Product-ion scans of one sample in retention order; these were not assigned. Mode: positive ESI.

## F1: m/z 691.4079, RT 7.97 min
>10%: m/z 184.073; 413.179; 519.293; 691.405
<10%: m/z 109.104; 121.100; 229.142; 335.260; 414.183; 520.303; 549.414; 597.490

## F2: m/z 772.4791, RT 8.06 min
>10%: m/z 137.060; 231.175; 249.186; 277.180; 278.184; 337.275; 351.216; 613.449; 614.454; 615.457; 631.459; 632.461
<10%: m/z 111.046; 184.074; 250.188; 295.191; 320.224; 338.278; 352.218; 754.475; 755.472; 772.478

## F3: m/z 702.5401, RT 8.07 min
>10%: m/z 89.061; 133.086; 149.133; 177.113; 184.076; 259.187; 335.258; 503.308; 504.308; 575.503; 577.524; 578.513

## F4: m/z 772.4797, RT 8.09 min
>10%: m/z 137.060; 249.185; 277.181; 278.185; 337.276; 351.216; 613.448; 614.453; 615.455; 631.458; 632.460; 772.477
<10%: m/z 111.045; 231.177; 279.187; 295.193; 306.280; 320.224; 338.279; 352.224; 754.469; 755.474

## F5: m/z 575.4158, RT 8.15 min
>10%: m/z 575.417
<10%: m/z 337.213

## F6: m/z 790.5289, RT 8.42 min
>10%: m/z 184.074; 790.527
<10%: m/z 185.076

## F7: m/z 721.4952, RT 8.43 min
>10%: m/z 121.103; 135.118; 261.222; 335.259; 595.474; 596.480; 719.439
<10%: m/z 95.087; 107.085; 145.101; 149.134; 155.010; 159.117; 161.133; 175.148; 183.041; 184.075; 201.054; 281.173; 317.248; 541.393; 597.480

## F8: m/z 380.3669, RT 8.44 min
>10%: m/z 320.332; 321.330; 380.366
<10%: m/z 83.050; 95.086; 121.097; 322.339; 362.354

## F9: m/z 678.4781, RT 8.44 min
>10%: m/z 184.074; 678.481
<10%: m/z 185.075

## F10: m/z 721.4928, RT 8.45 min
>10%: m/z 121.098; 184.073; 261.221; 281.178; 317.249; 335.259; 541.394; 595.474; 596.479; 597.483; 719.443
<10%: m/z 95.085; 105.072; 107.084; 135.118; 147.116; 155.014; 183.040; 243.210; 336.267; 577.528; 718.471

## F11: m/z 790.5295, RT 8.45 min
>10%: m/z 184.074; 787.459; 790.524
<10%: m/z 125.000; 185.076; 275.193; 788.475

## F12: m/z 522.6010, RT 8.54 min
>10%: m/z 522.601
<10%: m/z 270.319

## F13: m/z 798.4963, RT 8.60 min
>10%: m/z 137.060; 184.074; 249.186; 277.181; 278.183; 611.435; 612.437; 657.478; 658.479
<10%: m/z 231.172; 250.191; 295.190; 320.224; 335.260; 351.215; 537.416; 613.442; 659.485; 669.470; 752.453; 753.463; 798.497

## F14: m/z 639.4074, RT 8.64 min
>10%: m/z 581.366; 582.365; 639.406
<10%: m/z 475.287; 476.295; 495.413; 515.372; 533.336; 547.350; 621.396; 637.422

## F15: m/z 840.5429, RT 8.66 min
>10%: m/z 184.074; 840.543
<10%: m/z 185.076

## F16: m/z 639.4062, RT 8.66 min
>10%: m/z 515.377; 581.364; 582.366; 639.406
<10%: m/z 475.282; 533.328; 547.340; 583.377; 621.407; 637.410

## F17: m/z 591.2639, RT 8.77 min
>10%: m/z 589.248; 591.264
<10%: m/z 473.233; 474.243; 485.237; 487.250; 488.254; 515.246; 529.227; 530.236; 531.243; 532.249; 533.252

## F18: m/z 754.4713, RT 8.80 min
>10%: m/z 137.061; 249.185; 277.181; 278.185; 613.450; 614.453
<10%: m/z 133.103; 184.074; 231.178; 250.189; 295.195; 303.051; 306.280; 320.224; 321.230; 337.278; 351.218; 595.475; 596.473; 615.454; 631.567; 754.471

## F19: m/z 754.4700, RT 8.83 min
>10%: m/z 137.061; 249.186; 277.181; 278.182; 295.188; 351.218; 595.478; 596.479; 611.434; 612.440; 613.451; 614.455; 615.454; 754.469
<10%: m/z 184.075; 231.173; 263.236; 306.279; 320.226; 337.277; 573.489; 752.528

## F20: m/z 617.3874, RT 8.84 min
>10%: m/z 109.102; 155.107; 331.958; 393.973; 413.980; 415.974; 455.989; 475.996; 477.995; 491.376; 492.382; 519.406; 540.009; 558.021
<10%: m/z 95.087; 173.118; 263.237; 289.946; 337.277; 351.961; 391.983; 493.378

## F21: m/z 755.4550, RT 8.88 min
>10%: m/z 137.060; 231.178; 249.186; 277.182; 278.184; 335.261; 595.478; 611.437; 612.440
<10%: m/z 111.044; 121.103; 135.119; 138.065; 183.042; 184.072; 203.181; 295.193; 351.217; 596.479; 613.444; 629.445; 630.446

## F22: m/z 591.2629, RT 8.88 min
>10%: m/z 589.250; 591.265
<10%: m/z 99.082; 147.114; 165.126; 335.258; 485.246; 487.255; 497.427; 529.232; 530.235; 531.244; 532.250; 533.257; 589.357

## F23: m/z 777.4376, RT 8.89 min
>10%: m/z 184.074; 277.180; 341.306; 351.220; 398.222; 617.483; 618.488; 635.495; 651.430; 652.429; 653.427; 654.459; 775.459; 777.435
<10%: m/z 137.058; 278.182; 335.184; 373.202; 595.476; 636.495; 669.441; 758.511

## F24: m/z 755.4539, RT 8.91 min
>10%: m/z 137.059; 184.076; 231.177; 249.186; 277.181; 278.185; 295.190; 595.477; 611.438; 612.439
<10%: m/z 111.044; 121.103; 250.189; 335.261; 351.218; 573.488; 596.482; 613.446; 629.445; 630.447; 631.569; 755.454

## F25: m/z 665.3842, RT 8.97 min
>10%: m/z 148.997; 517.392; 523.438; 524.444; 539.375; 540.379; 557.382; 665.382
<10%: m/z 95.088; 137.131; 387.154; 518.398; 519.395; 536.429; 541.386

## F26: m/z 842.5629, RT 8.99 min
>10%: m/z 184.074; 842.561
<10%: m/z 185.077

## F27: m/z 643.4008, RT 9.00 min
>10%: m/z 503.414; 504.418; 517.394; 518.397; 519.400
<10%: m/z 81.071; 95.088; 96.090; 107.085; 119.088; 121.102; 135.116; 137.134; 147.116; 165.127; 183.043; 183.135; 223.177; 257.176; 261.223; 335.261; 521.424

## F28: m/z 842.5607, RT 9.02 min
>10%: m/z 184.074; 842.558
<10%: m/z 185.077

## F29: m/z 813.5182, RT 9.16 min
>10%: m/z 184.074; 519.298; 811.503; 813.516
<10%: m/z 185.077; 277.179; 315.193; 345.244; 520.295; 533.275; 535.284; 631.571; 632.583; 673.622; 712.466; 810.546

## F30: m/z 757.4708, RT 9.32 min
>10%: m/z 137.061; 184.074; 231.175; 249.187; 277.182; 278.184; 337.276; 351.221; 613.451; 614.455; 631.462
<10%: m/z 111.045; 183.042; 185.079; 203.181; 295.192; 573.497; 611.441; 615.458; 631.568; 632.466; 755.460

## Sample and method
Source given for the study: food metagenome
Mass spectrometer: maXis
This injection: method: C18 reverse phase, positive ESI, maXis Impact HD; material: food
Project: GFOP - Food - Plate1-26;28
Accession: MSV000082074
